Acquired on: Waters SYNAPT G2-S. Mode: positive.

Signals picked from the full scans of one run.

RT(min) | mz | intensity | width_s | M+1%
12.59 | 141.984 | 1.9e2 | 31 | -
12.64 | 175.133 | 7.7e2 | 48 | -
12.64 | 352.104 | 3.6e2 | 40 | -
12.64 | 165.049 | 3.5e2 | 56 | -
12.64 | 382.319 | 3.2e2 | 69 | -
12.72 | 429.243 | 1.0e3 | 44 | -
12.72 | 150.103 | 8.2e2 | 208 | -
12.72 | 333.095 | 7.8e2 | 119 | -
12.72 | 326.886 | 7.7e2 | 89 | -
12.72 | 187.095 | 6.8e2 | 241 | -
12.72 | 227.129 | 5.1e2 | 48 | -
12.72 | 302.077 | 3.1e2 | 35 | -
12.72 | 134.097 | 3.0e2 | 56 | -
12.72 | 141.103 | 3.0e2 | 115 | -
12.72 | 232.170 | 2.9e2 | 112 | -
12.72 | 181.135 | 2.2e2 | 36 | -
12.72 | 192.175 | 2.0e2 | 33 | -
12.72 | 191.118 | 2.0e2 | 28 | -
12.78 | 779.145 | 7.1e2 | 20 | -
12.78 | 151.087 | 3.8e2 | 96 | -
12.78 | 100.076 | 2.8e2 | 61 | -
12.78 | 327.382 | 1.5e2 | 25 | -
12.84 | 114.092 | 4.0e2 | 87 | -
12.84 | 152.082 | 3.5e2 | 64 | -
12.84 | 221.162 | 3.5e2 | 36 | -
12.84 | 303.108 | 3.4e2 | 33 | -
12.84 | 165.139 | 3.0e2 | 171 | -
12.84 | 175.124 | 2.6e2 | 33 | -
12.84 | 219.111 | 2.5e2 | 56 | -
12.84 | 551.633 | 2.3e2 | 33 | -
12.84 | 154.098 | 2.2e2 | 48 | -
12.84 | 377.179 | 1.9e2 | 28 | -
12.92 | 354.286 | 6.6e2 | 48 | -
12.92 | 259.151 | 4.9e2 | 36 | -
12.92 | 329.231 | 4.7e2 | 60 | -
12.92 | 164.109 | 4.0e2 | 49 | -
12.92 | 421.233 | 3.9e2 | 56 | -
12.92 | 165.103 | 3.9e2 | 191 | -
12.92 | 184.113 | 3.5e2 | 89 | -
12.92 | 307.188 | 2.8e2 | 59 | -
12.92 | 104.071 | 2.5e2 | 20 | -
12.92 | 377.210 | 2.4e2 | 36 | -
12.92 | 815.716 | 2.3e2 | 25 | -
12.97 | 230.248 | 1.2e3 | 236 | -
12.97 | 315.177 | 1.1e3 | 63 | -
12.97 | 758.219 | 1.1e3 | 32 | 70
12.97 | 779.150 | 7.7e2 | 21 | -
12.97 | 780.148 | 6.4e2 | 28 | 79
12.97 | 705.504 | 6.3e2 | 43 | -
12.97 | 149.108 | 4.6e2 | 213 | -
12.97 | 385.290 | 4.2e2 | 81 | -
12.97 | 343.172 | 3.6e2 | 36 | -
12.97 | 376.215 | 2.8e2 | 28 | -
12.97 | 293.171 | 2.5e2 | 41 | -
12.97 | 240.005 | 2.4e2 | 28 | -
12.97 | 333.332 | 2.4e2 | 25 | -
13.05 | 136.022 | 5.6e2 | 36 | -
13.05 | 245.137 | 5.2e2 | 71 | -
13.05 | 360.365 | 2.8e2 | 16 | -
13.05 | 127.087 | 2.7e2 | 49 | -
13.05 | 207.124 | 2.6e2 | 44 | -
13.11 | 467.204 | 1.2e3 | 25 | -
13.11 | 483.179 | 8.2e2 | 16 | -
13.11 | 399.178 | 5.0e2 | 21 | -
13.11 | 107.061 | 4.3e2 | 60 | -
13.11 | 168.113 | 3.9e2 | 49 | -
13.11 | 241.177 | 3.6e2 | 84 | -
13.11 | 705.136 | 2.7e2 | 32 | -
13.11 | 325.268 | 2.3e2 | 36 | -
13.19 | 361.147 | 1.4e3 | 253 | -
13.19 | 216.923 | 1.4e3 | 45 | -
13.19 | 148.088 | 1.3e3 | 68 | -
13.19 | 123.942 | 1.2e3 | 20 | -
13.19 | 259.915 | 1.2e3 | 20 | -
13.19 | 271.188 | 1.1e3 | 51 | -
13.19 | 179.065 | 1.1e3 | 20 | -
13.19 | 420.885 | 1.1e3 | 20 | -
13.19 | 125.092 | 9.5e2 | 28 | -
13.19 | 139.915 | 9.2e2 | 28 | -
13.19 | 107.968 | 7.0e2 | 40 | -
13.19 | 243.942 | 6.9e2 | 35 | -
13.19 | 136.088 | 5.7e2 | 137 | -
13.19 | 846.703 | 3.8e2 | 37 | -
13.19 | 130.160 | 3.3e2 | 115 | -
13.19 | 845.705 | 3.3e2 | 51 | -
13.25 | 352.897 | 1.6e3 | 12 | -
13.25 | 248.871 | 1.6e3 | 15 | -
13.25 | 165.114 | 1.5e3 | 28 | -
13.25 | 436.858 | 1.4e3 | 12 | -
13.25 | 166.098 | 1.2e3 | 64 | -
13.25 | 112.896 | 1.0e3 | 28 | -
13.25 | 572.835 | 1.0e3 | 12 | -
13.25 | 178.123 | 9.9e2 | 15 | -
13.25 | 740.757 | 9.0e2 | 12 | -
13.25 | 275.890 | 8.0e2 | 15 | -
13.25 | 370.868 | 7.6e2 | 15 | -
13.25 | 479.849 | 6.7e2 | 15 | -
13.25 | 612.180 | 6.4e2 | 20 | -
13.25 | 396.872 | 6.4e2 | 12 | -
13.25 | 520.817 | 6.3e2 | 20 | -
13.25 | 488.871 | 6.1e2 | 12 | -
13.25 | 411.864 | 6.0e2 | 15 | -
13.25 | 630.789 | 5.9e2 | 15 | -
13.25 | 218.920 | 5.7e2 | 28 | -
13.25 | 386.844 | 5.7e2 | 40 | -
13.25 | 454.831 | 5.7e2 | 43 | -
13.25 | 379.915 | 5.3e2 | 20 | -
13.25 | 683.809 | 5.1e2 | 20 | -
13.25 | 531.865 | 5.1e2 | 23 | -
13.25 | 468.807 | 4.9e2 | 15 | -
13.25 | 292.073 | 4.6e2 | 45 | -
13.25 | 426.827 | 4.4e2 | 32 | -
13.25 | 398.240 | 3.5e2 | 20 | -
13.25 | 249.050 | 3.5e2 | 40 | -
13.31 | 776.794 | 1.6e3 | 24 | -
13.31 | 121.040 | 6.1e2 | 40 | -
13.31 | 803.650 | 4.6e2 | 60 | -
13.31 | 134.071 | 4.5e2 | 84 | -
13.31 | 192.114 | 2.5e2 | 37 | -
13.39 | 189.114 | 1.1e3 | 32 | -
13.45 | 112.967 | 1.5e3 | 23 | -
13.45 | 133.064 | 1.2e3 | 25 | -
13.45 | 114.956 | 1.0e3 | 20 | -
13.45 | 161.982 | 8.4e2 | 12 | -
13.45 | 139.973 | 6.5e2 | 16 | -
13.45 | 170.929 | 5.5e2 | 20 | -
13.53 | 241.884 | 1.3e3 | 13 | -
13.53 | 213.889 | 9.6e2 | 13 | -
13.58 | 160.965 | 8.4e2 | 33 | -
13.58 | 139.964 | 4.8e2 | 51 | -
13.58 | 140.989 | 4.1e2 | 12 | -
13.66 | 114.964 | 7.4e2 | 31 | -
13.66 | 217.860 | 6.9e2 | 24 | -
13.66 | 115.980 | 6.6e2 | 39 | -
13.66 | 325.873 | 4.4e2 | 12 | -
13.66 | 109.960 | 4.3e2 | 28 | -
13.66 | 331.847 | 3.7e2 | 41 | -
13.66 | 258.861 | 3.4e2 | 33 | -
13.66 | 210.935 | 2.5e2 | 24 | -
13.72 | 201.888 | 1.6e3 | 36 | -
13.72 | 111.969 | 1.5e3 | 33 | -
13.72 | 247.892 | 1.5e3 | 28 | -
13.72 | 279.864 | 1.3e3 | 36 | -
13.72 | 135.993 | 1.1e3 | 39 | -
13.72 | 101.941 | 1.1e3 | 55 | -
13.72 | 177.902 | 4.8e2 | 47 | -
13.72 | 100.933 | 4.6e2 | 52 | -
13.72 | 280.866 | 4.6e2 | 28 | -
13.72 | 102.014 | 4.5e2 | 51 | -
13.72 | 155.961 | 3.4e2 | 33 | -
13.72 | 217.895 | 3.3e2 | 47 | -
13.72 | 127.980 | 3.2e2 | 33 | -
13.72 | 408.789 | 3.2e2 | 28 | -
13.72 | 323.834 | 2.0e2 | 28 | -
13.78 | 193.917 | 1.3e3 | 68 | -
13.78 | 145.930 | 1.1e3 | 52 | -
13.78 | 124.957 | 1.1e3 | 60 | -
13.78 | 392.815 | 1.1e3 | 32 | -
13.78 | 303.884 | 8.5e2 | 44 | -
13.78 | 246.862 | 8.5e2 | 32 | -
13.78 | 258.887 | 8.1e2 | 36 | -
13.78 | 136.463 | 7.7e2 | 15 | -
13.78 | 172.863 | 7.0e2 | 39 | -
13.78 | 222.959 | 6.3e2 | 55 | -
13.78 | 453.784 | 5.7e2 | 31 | -
13.78 | 186.956 | 5.1e2 | 28 | -
13.78 | 246.896 | 4.9e2 | 31 | -
13.78 | 187.406 | 4.9e2 | 23 | -
13.78 | 185.893 | 4.7e2 | 28 | -
13.78 | 260.861 | 4.4e2 | 47 | -
13.78 | 234.943 | 4.2e2 | 28 | -
13.78 | 348.887 | 3.9e2 | 28 | -
13.78 | 347.818 | 3.8e2 | 23 | -
13.78 | 176.934 | 3.6e2 | 16 | -
13.78 | 173.931 | 3.5e2 | 43 | -
13.78 | 311.838 | 2.9e2 | 28 | -
13.78 | 134.943 | 2.3e2 | 33 | -
13.78 | 179.991 | 2.1e2 | 24 | -
13.85 | 275.889 | 1.3e3 | 44 | -
13.85 | 411.757 | 1.0e3 | 23 | -
13.85 | 246.864 | 8.7e2 | 41 | -
13.85 | 218.868 | 8.4e2 | 35 | -
13.85 | 219.898 | 8.0e2 | 44 | -
13.85 | 219.931 | 7.6e2 | 28 | -
13.85 | 197.908 | 6.8e2 | 28 | -
13.85 | 385.842 | 6.1e2 | 24 | -
13.85 | 196.411 | 4.2e2 | 28 | -
13.85 | 295.836 | 2.9e2 | 31 | -
13.85 | 256.890 | 2.8e2 | 24 | -
13.85 | 201.865 | 2.8e2 | 52 | -
13.85 | 140.972 | 2.7e2 | 39 | -
13.85 | 157.898 | 2.7e2 | 39 | -
13.85 | 242.892 | 2.4e2 | 20 | -
13.85 | 260.893 | 2.4e2 | 24 | -
13.85 | 226.394 | 2.3e2 | 35 | -
13.85 | 233.879 | 2.2e2 | 35 | -
13.85 | 110.977 | 2.2e2 | 52 | -
13.85 | 189.936 | 2.2e2 | 43 | -
13.85 | 128.952 | 2.1e2 | 62 | -
13.85 | 174.878 | 2.0e2 | 23 | -
